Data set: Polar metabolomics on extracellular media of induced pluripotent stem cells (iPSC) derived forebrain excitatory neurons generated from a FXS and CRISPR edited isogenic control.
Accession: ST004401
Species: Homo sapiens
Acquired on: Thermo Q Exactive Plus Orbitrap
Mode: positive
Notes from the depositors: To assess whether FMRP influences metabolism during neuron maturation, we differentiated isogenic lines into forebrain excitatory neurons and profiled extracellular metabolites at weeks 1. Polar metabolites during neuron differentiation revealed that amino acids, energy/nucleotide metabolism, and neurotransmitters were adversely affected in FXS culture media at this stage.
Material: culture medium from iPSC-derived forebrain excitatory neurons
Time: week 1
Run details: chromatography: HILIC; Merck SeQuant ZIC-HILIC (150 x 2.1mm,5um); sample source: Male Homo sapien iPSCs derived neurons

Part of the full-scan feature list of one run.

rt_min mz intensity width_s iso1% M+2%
6.40 150.077 1.1e5 30 - -
6.40 210.113 9.8e4 29 - -
6.40 190.012 8.5e4 10 - -
6.40 285.147 8.4e4 14 - -
6.40 120.102 8.3e4 35 - -
6.40 167.118 7.8e4 12 - -
6.40 91.095 5.4e4 26 - -
6.40 131.090 4.8e4 14 - -
6.40 319.109 3.9e4 7 - -
6.42 237.091 4.6e5 7 - -
6.42 146.980 4.4e5 22 - -
6.42 297.159 4.3e5 6 - -
6.42 72.079 4.0e5 10 - -
6.42 100.112 3.9e5 9 - -
6.42 193.134 2.4e5 46 - -
6.42 202.180 2.4e5 43 - -
6.42 104.053 2.3e5 4 - -
6.42 155.154 2.0e5 6 - -
6.42 103.055 2.0e5 6 - -
6.42 245.161 1.9e5 16 - -
6.42 212.084 1.7e5 20 - -
6.42 228.232 1.5e5 46 - -
6.42 139.087 1.4e5 30 - -
6.42 189.123 1.2e5 23 - -
6.42 400.244 1.1e5 37 - -
6.42 488.394 9.7e4 17 - -
6.42 383.217 9.4e4 39 - -
6.42 129.139 9.1e4 29 - -
6.42 157.988 7.1e4 32 - -
6.42 279.093 6.3e4 17 - -
6.45 198.080 2.0e5 20 - -
6.45 228.086 1.7e5 12 - -
6.45 154.053 1.5e5 17 - -
6.45 102.092 1.2e5 47 - -
6.45 365.207 9.8e4 39 - -
6.45 280.121 9.5e4 10 - -
6.45 164.082 6.1e4 30 - -
6.45 161.071 5.6e4 27 - -
6.47 222.116 3.6e5 19 - -
6.47 127.050 2.1e5 16 - -
6.47 320.143 1.3e5 16 - -
6.47 142.123 7.8e4 32 - -
6.47 261.121 7.6e4 13 - -
6.47 240.142 6.1e4 30 - -
6.50 356.218 2.6e5 17 - -
6.50 195.121 1.7e5 39 - -
6.50 220.133 1.1e5 40 - -
6.50 418.177 9.6e4 11 - -
6.50 256.097 7.3e4 13 - -
6.52 72.085 4.7e5 10 - -
6.52 70.066 4.7e5 9 - -
6.52 314.138 4.3e5 13 18 -
6.52 374.213 3.4e5 13 - -
6.52 238.086 2.9e5 16 - -
6.52 313.067 2.0e5 13 - -
6.52 301.111 1.9e5 13 - -
6.52 190.144 1.8e5 9 - -
6.52 260.113 1.5e5 13 - -
6.52 221.092 1.3e5 19 - -
6.52 396.195 1.2e5 10 - -
6.52 193.095 1.1e5 16 - -
6.52 335.106 1.0e5 7 - -
6.52 315.062 8.8e4 9 - -
6.54 291.085 4.3e5 11 - -
6.54 96.081 3.5e5 13 - -
6.54 298.161 3.1e5 11 - -
6.54 196.058 2.8e5 16 - -
6.54 222.108 2.0e5 14 - -
6.54 336.120 1.3e5 17 - -
6.57 293.080 1.6e5 11 - -
6.57 405.116 1.3e5 14 - -
6.57 256.059 1.2e5 14 - -
6.57 288.192 9.5e4 17 - -
6.59 222.097 3.3e5 14 - -
6.59 118.128 2.9e5 13 - -
6.59 300.105 2.4e5 10 - -
6.59 144.102 2.1e5 55 - -
6.59 313.176 1.1e5 30 - -
6.61 118.072 3.4e5 23 - -
6.61 72.087 3.2e5 10 - -
6.61 330.115 2.9e5 13 - -
6.61 100.076 2.1e5 20 - -
6.61 213.123 1.8e5 10 - -
6.61 188.092 1.8e5 16 - -
6.61 277.191 1.3e5 14 - -
6.64 257.147 2.6e5 40 - -
6.64 364.100 2.1e5 16 - -
6.64 208.133 1.2e5 26 - -
6.69 354.169 3.6e5 23 - -
6.69 79.042 3.4e5 40 - -
6.69 352.097 1.4e5 9 - -
6.73 182.092 3.5e5 17 - -
6.73 406.126 2.8e5 11 - -
6.73 246.095 2.1e5 14 - -
6.73 198.112 1.1e5 23 - -
6.76 236.073 3.6e5 33 - -
6.76 231.134 1.4e5 9 - -
6.76 97.160 1.1e5 9 - -
6.78 309.035 3.8e5 14 - -
6.78 297.080 3.4e5 14 - -
6.78 483.229 2.6e5 9 - -
6.78 116.098 1.9e5 21 - -
6.78 365.105 1.6e5 16 - -
6.78 71.073 1.1e5 11 - -
6.81 269.080 4.5e5 10 - -
6.83 294.130 3.3e5 16 - -
6.83 74.079 3.2e5 16 - -
6.83 287.053 3.1e5 16 - -
6.83 499.207 2.9e5 14 - -
6.85 226.045 4.4e5 19 - -
6.85 116.681 2.5e5 20 - -
6.85 240.588 2.5e5 16 - -
6.85 216.066 2.5e5 20 - -
6.85 70.071 1.6e5 13 - -
6.85 70.085 1.6e5 19 - -
6.88 71.063 4.5e5 17 - -
6.88 70.047 1.2e5 16 - -
6.90 116.051 4.2e5 16 - -
6.90 434.177 2.2e5 16 - -
6.90 450.154 2.0e5 16 - -
6.92 91.055 4.7e5 20 - -
6.92 188.101 3.3e5 23 - -
6.92 473.165 3.1e5 17 - -
6.92 158.100 1.7e5 9 - -
6.92 377.128 1.5e5 11 - -
6.95 95.050 2.4e5 14 - -
6.95 118.065 2.0e5 16 - -
6.95 84.045 1.8e5 16 - -
6.97 371.123 2.7e5 21 - -
6.97 365.105 1.6e5 16 - -
6.97 241.093 1.3e5 13 - -
6.97 220.093 1.3e5 10 - -
6.97 219.111 9.7e4 10 - -
6.99 130.050 4.2e5 16 - -
6.99 166.058 2.2e5 19 - -
6.99 457.202 1.8e5 9 - -
7.02 147.076 4.0e5 17 - -
7.02 142.086 3.0e5 36 - -
7.02 153.139 7.5e4 13 - -
7.04 451.183 3.4e5 16 - -
7.04 118.123 1.8e5 14 - -
7.07 126.092 1.2e5 16 - -
7.07 94.066 5.9e4 22 - -
7.09 156.991 2.0e5 27 - -
7.09 190.123 1.3e5 19 - -
7.09 220.040 1.3e5 24 - -
7.09 154.053 1.1e5 9 - -
7.09 87.092 1.1e5 81 - -
7.09 186.124 8.8e4 78 - -
7.09 146.060 8.3e4 62 - -
7.09 107.049 7.3e4 16 - -
7.09 200.027 6.9e4 13 - -
7.09 175.086 5.3e4 10 - -
7.11 118.082 1.3e5 14 - -
7.11 366.116 1.3e5 13 - -
7.11 405.199 8.6e4 20 - -
7.11 124.041 7.9e4 7 - -
7.11 183.092 6.3e4 20 - -
7.14 146.980 1.9e5 20 - -
7.14 162.103 1.7e5 13 - -
7.14 118.091 1.3e5 40 - -
7.14 125.038 1.2e5 27 - -
7.14 333.169 1.0e5 9 - -
7.14 201.123 9.1e4 12 - -
7.14 169.134 8.3e4 97 - -
7.14 192.138 7.6e4 19 - -
7.14 199.087 7.6e4 19 - -
7.14 162.178 7.5e4 17 - -
7.14 219.059 7.3e4 12 - -
7.14 151.062 5.7e4 10 - -
7.14 183.113 5.0e4 10 - -
7.14 236.081 4.9e4 16 - -
7.14 108.064 4.5e4 19 - -
7.14 188.129 4.4e4 33 - -
7.16 144.982 4.4e5 19 - -
7.16 112.087 4.1e5 14 - -
7.16 98.072 3.9e5 58 - -
7.16 100.112 3.4e5 152 14 -
7.16 147.113 3.2e5 27 - -
7.16 162.122 2.7e5 14 - -
7.16 164.067 2.5e5 27 - -
7.16 186.112 1.6e5 63 - -
7.16 127.123 1.1e5 52 - -
7.16 184.094 1.1e5 12 - -
7.16 222.112 1.0e5 17 - -
7.16 263.146 9.2e4 17 - -
7.16 204.066 9.0e4 17 - -
7.16 114.128 7.2e4 19 - -
7.16 279.191 6.8e4 10 - -
7.16 150.058 6.1e4 14 - -
7.16 137.107 5.4e4 14 - -
7.16 150.055 5.2e4 16 - -
7.16 235.037 5.2e4 7 - -
7.16 185.092 5.1e4 9 - -
7.16 166.046 4.6e4 26 - -
7.16 105.070 4.3e4 33 - -
7.16 115.964 4.1e4 16 - -
7.19 172.097 2.6e5 48 - -
7.19 344.134 2.1e5 14 37 -
7.19 179.154 1.8e5 27 - -
